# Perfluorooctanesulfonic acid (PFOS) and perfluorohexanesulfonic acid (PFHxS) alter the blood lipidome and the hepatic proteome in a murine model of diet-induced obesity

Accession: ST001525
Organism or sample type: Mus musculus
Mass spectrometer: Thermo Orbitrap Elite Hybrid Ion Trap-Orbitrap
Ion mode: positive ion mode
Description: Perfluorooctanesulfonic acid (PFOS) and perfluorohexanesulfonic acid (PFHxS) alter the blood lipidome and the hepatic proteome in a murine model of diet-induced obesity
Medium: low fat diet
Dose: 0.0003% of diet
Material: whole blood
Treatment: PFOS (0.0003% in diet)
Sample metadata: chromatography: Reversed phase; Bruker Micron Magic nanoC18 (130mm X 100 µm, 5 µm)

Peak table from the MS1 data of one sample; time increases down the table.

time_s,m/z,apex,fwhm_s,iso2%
2159,414.215,2.3e4,23,-
2159,395.233,1.3e4,11,-
2159,1143.788,1.0e4,14,26
2159,449.348,8.1e3,14,-
2159,375.302,6.1e3,11,-
2159,376.755,4.3e3,14,-
2159,382.208,3.7e3,20,-
2159,414.206,3.4e3,23,-
2159,376.617,3.3e3,17,-
2159,375.859,3.3e3,9,-
2159,375.838,3.2e3,16,-
2159,434.312,3.1e3,14,-
2159,375.844,3.1e3,14,-
2159,375.768,3.1e3,22,-
2159,376.665,3.0e3,11,-
2159,376.680,2.9e3,14,-
2159,376.635,2.4e3,14,-
2159,375.952,2.4e3,14,-
2159,376.676,2.3e3,14,-
2159,397.199,2.2e3,11,-
2159,376.766,2.2e3,19,-
2159,376.557,2.1e3,25,-
2159,375.795,2.1e3,20,-
2159,376.783,2.1e3,14,-
2159,375.915,2.1e3,14,-
2159,375.898,2.0e3,16,-
2159,375.941,2.0e3,11,-
2159,528.197,2.0e3,202,-
2159,375.699,1.9e3,14,-
2159,376.624,1.9e3,11,-
2159,375.686,1.9e3,17,-
2159,376.796,1.8e3,23,-
2159,438.181,1.8e3,14,-
2159,460.211,1.7e3,16,-
2159,376.653,1.7e3,14,-
2159,375.739,1.6e3,20,-
2159,376.715,1.5e3,14,-
2159,375.716,1.5e3,31,-
2159,375.705,1.3e3,19,-
2159,376.807,1.3e3,20,-
2159,376.820,1.3e3,26,-
2159,398.782,1.3e3,11,-
2159,375.762,1.2e3,14,-
2159,376.791,1.1e3,47,-
2159,397.706,1.1e3,16,-
2164,421.317,1.9e4,14,-
2164,379.267,1.6e4,16,-
2164,477.379,5.9e3,14,-
2164,376.719,3.2e3,16,-
2164,375.870,3.0e3,14,-
2164,375.851,2.8e3,14,-
2164,375.832,2.8e3,16,-
2164,375.921,2.8e3,14,-
2164,375.971,2.6e3,16,-
2164,376.836,2.6e3,17,-
2164,376.724,2.6e3,14,-
2164,376.548,2.4e3,22,-
2164,376.744,2.4e3,20,-
2164,375.814,2.3e3,11,-
2164,375.749,2.2e3,14,-
2164,376.687,2.1e3,31,-
2164,407.301,2.0e3,20,-
2164,375.909,1.7e3,17,-
2164,375.773,1.7e3,20,-
2164,376.647,1.6e3,22,-
2164,376.781,1.2e3,59,-
2164,397.930,8.3e2,23,-
2164,397.797,7.7e2,35,-
2166,475.018,8.5e2,32,-
2169,383.079,7.6e3,10,-
2169,350.987,7.0e3,15,-
2169,419.240,3.2e3,17,-
2169,614.179,1.5e3,17,-
2173,616.174,1.8e4,22,7
2173,610.182,8.1e3,33,-
2173,575.103,3.2e3,33,-
2173,365.193,1.5e3,64,-
2173,353.267,1.4e3,82,-
2173,427.068,1.4e3,67,-
2173,684.201,1.4e3,33,-
2173,396.976,1.3e3,79,-
2173,479.332,1.3e3,66,-
2173,542.120,1.1e3,23,-
2173,391.209,1.1e3,38,-
2173,361.198,1.0e3,33,-
2173,786.519,9.4e2,46,-
2173,363.289,8.4e2,34,-
2178,399.021,6.1e3,17,-
2178,389.305,2.0e3,29,-
2178,397.274,1.8e3,87,-
2178,427.059,1.7e3,90,-
2178,383.243,1.6e3,17,-
2178,399.046,1.6e3,43,-
2178,383.099,1.3e3,81,-
2178,423.236,1.3e3,29,-
2178,370.295,1.3e3,30,-
2178,479.262,1.3e3,51,-
2178,504.344,1.2e3,73,-
2178,389.230,1.1e3,56,-
2178,524.273,1.0e3,54,-
2178,659.395,1.0e3,32,-
2178,393.225,9.4e2,33,-
2178,407.241,9.2e2,24,-
2178,445.313,7.2e2,28,-
2181,425.288,4.0e3,135,-
2181,623.153,3.4e3,14,-
2181,395.259,2.6e3,73,-
2181,373.219,2.3e3,14,-
2181,459.024,1.8e3,74,-
2181,655.314,1.4e3,123,-
2181,470.080,1.2e3,35,-
2181,430.888,1.2e3,16,-
2181,391.246,1.1e3,60,-
2181,503.295,1.1e3,22,-
2181,383.204,1.1e3,94,-
2181,502.087,1.0e3,36,-
2181,379.209,8.5e2,21,-
2181,467.032,7.7e2,22,-
2185,397.078,1.0e4,84,-
2185,423.142,5.5e3,12,-
2185,478.329,4.5e3,79,-
2185,383.149,2.6e3,21,-
2185,379.264,2.5e3,94,-
2185,612.180,1.9e3,50,-
2185,405.262,1.8e3,97,-
2185,401.341,1.5e3,89,-
2185,361.273,1.4e3,118,-
2185,703.422,1.1e3,53,-
2185,702.438,1.0e3,87,-
2185,578.521,9.2e2,35,-
2190,411.121,2.6e4,17,-
2190,491.248,6.8e3,11,-
2190,524.370,3.4e3,79,-
2190,382.100,1.8e3,98,-
2190,542.322,1.4e3,99,-
2190,747.448,1.3e3,67,-
2190,399.272,1.2e3,38,-
2190,396.068,1.0e3,38,-
2190,742.492,9.7e2,33,-
2190,597.133,8.8e2,19,-
2192,401.054,2.2e3,76,-
2192,397.223,1.9e3,13,-
2192,467.159,1.4e3,17,-
2192,451.125,7.5e2,22,-
2195,773.377,1.2e4,10,-
2195,367.332,5.5e3,12,-
2195,425.149,3.9e3,12,-
2199,461.212,2.1e4,12,-
2199,404.220,5.6e3,12,-
2199,363.214,1.4e3,76,-
2202,448.217,7.3e3,11,-
2202,431.191,4.3e3,14,-
2202,379.085,3.0e3,11,-
2202,377.230,1.4e3,60,-
2202,531.134,8.5e2,19,-
2204,390.275,3.1e4,11,-
2204,412.257,8.8e3,11,-
2204,506.359,2.7e3,76,-
2204,367.300,2.3e3,88,-
2204,379.122,2.2e3,85,-
2204,393.138,1.1e3,77,-
2204,791.474,1.1e3,31,-
2204,385.292,9.3e2,78,-
2204,509.166,8.9e2,51,-
2206,473.039,9.1e3,67,-
2206,400.248,5.3e3,14,-
2206,365.284,5.0e3,88,-
2206,367.209,3.2e3,17,-
2206,432.237,2.5e3,7,-
2206,457.044,2.5e3,88,-
2206,473.057,2.2e3,84,-
2206,383.295,2.1e3,91,-
2206,365.229,2.0e3,34,-
2206,564.125,1.8e3,88,-
2206,499.145,1.3e3,87,-
2209,381.280,1.6e4,107,-
2209,496.339,3.7e3,127,-
2209,757.554,1.8e3,195,-
2209,439.088,1.7e3,79,-
2209,409.329,1.3e3,48,-
2209,369.124,1.3e3,103,-
2209,558.170,1.2e3,38,-
2209,455.313,1.1e3,30,-
2209,476.039,1.0e3,26,-
2209,417.373,9.9e2,118,-
2209,707.539,9.6e2,37,-
2209,435.044,8.3e2,34,-
2212,387.272,3.8e3,29,-
2212,369.336,1.7e3,179,-
2212,546.487,1.7e3,135,-
2212,469.136,1.3e3,145,-
2212,525.142,1.3e3,91,-
2212,449.287,1.3e3,149,-
2212,522.354,1.2e3,189,-
2212,606.552,1.2e3,195,-
2212,387.289,1.0e3,32,-
2212,501.107,9.9e2,94,-
2212,699.929,8.9e2,20,-
2216,373.256,2.0e4,11,-
2216,417.282,8.9e3,11,-
2216,393.298,7.4e3,30,-
2216,410.221,7.2e3,11,-
2216,432.068,3.9e3,256,-
2216,703.572,3.7e3,154,-
2216,461.308,3.4e3,11,-
2216,425.110,1.9e3,86,-
2216,441.068,1.9e3,87,-
2216,443.084,1.5e3,58,-
2216,647.510,1.4e3,174,-
2216,419.277,1.3e3,81,-
2216,543.117,1.3e3,39,-
2216,363.250,1.1e3,47,-
2216,469.313,1.1e3,68,-
2216,419.013,9.9e2,59,-
2216,1079.260,9.6e2,26,-
2220,489.070,3.1e4,62,15
2220,735.571,1.1e4,225,-
2220,471.060,1.1e4,174,-
2220,537.148,5.1e3,49,-
2220,395.063,5.0e3,170,-
2220,531.117,4.5e3,250,-
2220,417.017,4.4e3,203,-
2220,547.057,4.0e3,200,-
2220,475.054,4.0e3,67,-
2220,490.088,3.9e3,84,-
2220,381.261,3.9e3,30,-
2220,546.079,3.4e3,196,-
2220,753.611,3.1e3,223,-
2220,382.283,3.0e3,137,-
2220,485.360,2.6e3,172,-
2220,547.075,2.5e3,161,-
2220,533.096,2.4e3,118,-
2220,399.075,1.9e3,78,-
2220,545.114,1.7e3,246,-
2220,470.081,1.6e3,43,-
2220,395.117,1.6e3,85,-
2220,481.157,1.6e3,38,-
2220,659.285,1.5e3,130,-
2220,385.178,1.5e3,129,-
2220,395.367,1.4e3,210,-
2220,365.106,1.4e3,104,-
2220,406.350,1.4e3,167,-
2220,658.913,1.3e3,33,-
2220,425.128,1.3e3,76,-
2220,383.367,1.2e3,166,-
2220,549.038,1.2e3,59,-
2220,478.997,1.2e3,229,-
2220,472.097,1.2e3,58,-
2220,363.289,1.1e3,23,-
2220,579.123,1.1e3,23,-
2220,493.031,1.0e3,88,-
2220,441.334,1.0e3,33,-
2220,451.125,1.0e3,32,-
2220,463.303,9.1e2,81,-
2225,407.117,1.0e3,32,-
2225,675.542,9.5e2,69,-
2228,399.123,1.4e4,16,-
2228,431.069,1.4e4,169,-
2228,491.085,1.2e3,46,-
2228,524.273,9.1e2,55,-
2233,427.118,2.3e4,15,-
2233,594.310,5.9e3,13,-
2233,577.284,5.6e3,13,-
2233,811.666,1.8e3,166,-
2233,399.308,1.7e3,121,-
2233,763.596,1.3e3,129,-
2233,455.349,1.2e3,76,-
2233,537.338,1.2e3,95,-
2233,423.148,1.2e3,62,-
2233,434.047,1.1e3,71,-
2233,716.453,1.0e3,31,-
2236,783.570,6.8e3,225,-
2236,457.099,6.5e3,135,18
2236,762.589,6.3e3,234,-
2236,756.550,3.7e3,201,-
2236,806.567,3.4e3,195,-
2236,733.555,3.3e3,213,-
2236,455.065,2.5e3,162,-
2236,397.096,1.6e3,79,-
2236,418.016,1.3e3,140,-
2236,396.062,1.2e3,21,-
2236,636.422,1.0e3,127,-
2238,566.069,2.9e3,81,-
2238,736.574,2.5e3,204,-
2238,706.536,1.9e3,198,-
2238,785.651,1.8e3,171,-
2238,434.085,1.7e3,20,-
2238,814.686,1.7e3,196,-
2238,549.056,1.2e3,67,-
2240,399.058,1.3e4,78,-
2240,517.101,1.3e3,168,-
2240,354.740,9.0e2,13,-
2240,581.083,7.6e2,28,-
2241,605.548,2.5e3,209,-
2241,480.308,2.5e3,28,-
2241,416.285,1.5e3,84,-
2241,379.246,8.0e2,15,-
2243,389.251,3.3e3,10,-
2243,784.584,2.8e3,225,-
2243,407.147,2.3e3,10,-
2243,808.582,2.3e3,202,-
2243,731.604,1.9e3,165,-
2243,370.085,1.2e3,75,-
2243,396.099,1.1e3,145,-
2243,702.938,1.0e3,12,-
2243,391.246,9.0e2,13,-
2243,467.159,8.8e2,12,-
2244,813.682,2.8e3,190,-
2244,786.654,9.4e2,51,-
2248,804.550,1.3e3,193,-
2248,359.218,9.6e2,10,-
2248,534.097,8.3e2,13,-
2250,409.133,2.1e3,68,-
2250,501.076,1.9e3,120,-
2250,372.311,1.5e3,36,-
2250,787.666,8.6e2,20,-
2250,355.355,7.8e2,23,-
2253,490.107,2.1e3,137,-
2253,389.305,1.5e3,84,-
2254,353.041,3.4e3,36,-
2254,354.719,8.8e2,20,-
2256,620.290,1.8e4,11,-
2256,603.263,1.5e4,11,-
2256,371.326,1.9e3,32,-
2256,835.603,8.8e2,23,-
2256,672.427,8.2e2,28,-
2260,476.275,8.7e2,33,-
2264,501.086,2.9e3,144,50
2264,466.128,1.8e3,177,-
2264,454.293,1.8e3,49,-
2264,398.327,1.7e3,56,-
2264,383.063,1.3e3,130,-
2264,494.323,1.2e3,38,-
2264,354.686,1.1e3,46,-
2264,518.322,8.9e2,52,-
2264,701.557,7.4e2,35,-
2268,415.282,2.0e4,12,-
2268,489.106,1.3e4,110,-
2268,685.301,1.2e4,12,-
2268,436.282,9.3e2,35,-
2272,631.352,8.7e2,20,-
2272,387.289,7.4e2,34,-
2275,480.157,5.4e3,44,-
2275,468.308,1.3e3,22,-
2275,459.060,1.1e3,44,-
2275,482.154,9.7e2,46,-
2275,367.245,8.7e2,35,-
2280,430.888,1.2e4,15,-
2280,432.885,8.4e3,15,-
2280,434.882,3.3e3,20,-
2284,470.086,2.1e3,92,-
2284,779.228,8.4e2,27,-
2284,421.992,8.4e2,61,-
2284,675.542,8.0e2,32,-
2287,394.162,3.0e3,18,-
2287,363.250,1.2e3,14,-
2287,419.038,1.0e3,18,-
2287,769.556,9.8e2,104,-
2287,383.331,8.3e2,31,-
2289,545.078,7.7e3,198,-
2289,395.099,5.2e3,153,-
2289,383.026,2.4e3,106,-
2289,549.073,1.9e3,125,-
2289,807.570,1.7e3,204,-
2289,385.292,1.4e3,49,-
2289,493.031,1.2e3,68,-
2289,812.670,1.1e3,77,-
2289,455.350,9.9e2,96,-
2289,558.170,9.3e2,40,-
2289,409.329,9.1e2,46,-
2289,355.460,7.4e2,18,-
2291,790.557,1.6e3,219,-
2291,578.521,1.4e3,164,-
2291,523.096,1.3e3,71,-
2291,774.562,1.2e3,220,-
2291,499.091,1.0e3,110,-
2291,419.013,9.0e2,26,-
2293,565.086,2.4e3,58,-
2293,487.351,2.3e3,34,-
2293,474.041,1.6e3,27,-
2294,503.147,3.1e3,19,-
2294,515.086,1.3e3,223,-
2294,508.082,1.2e3,16,-
2294,604.536,1.1e3,105,-
2294,501.107,9.7e2,21,-
2294,434.046,9.6e2,14,-
2294,473.344,9.5e2,16,-
2296,771.338,5.2e3,10,-
2296,374.102,3.5e3,82,-
2296,749.356,2.2e3,10,-
2296,766.383,1.8e3,7,-
2296,423.148,1.2e3,16,-
2296,353.268,8.9e2,44,-
2296,791.560,8.6e2,49,-
2298,577.517,2.9e3,197,-
2298,834.598,1.6e3,208,-
2298,415.357,1.5e3,198,-
2298,543.098,1.5e3,232,-
2300,427.089,1.7e3,147,-
2300,467.159,1.3e3,16,-
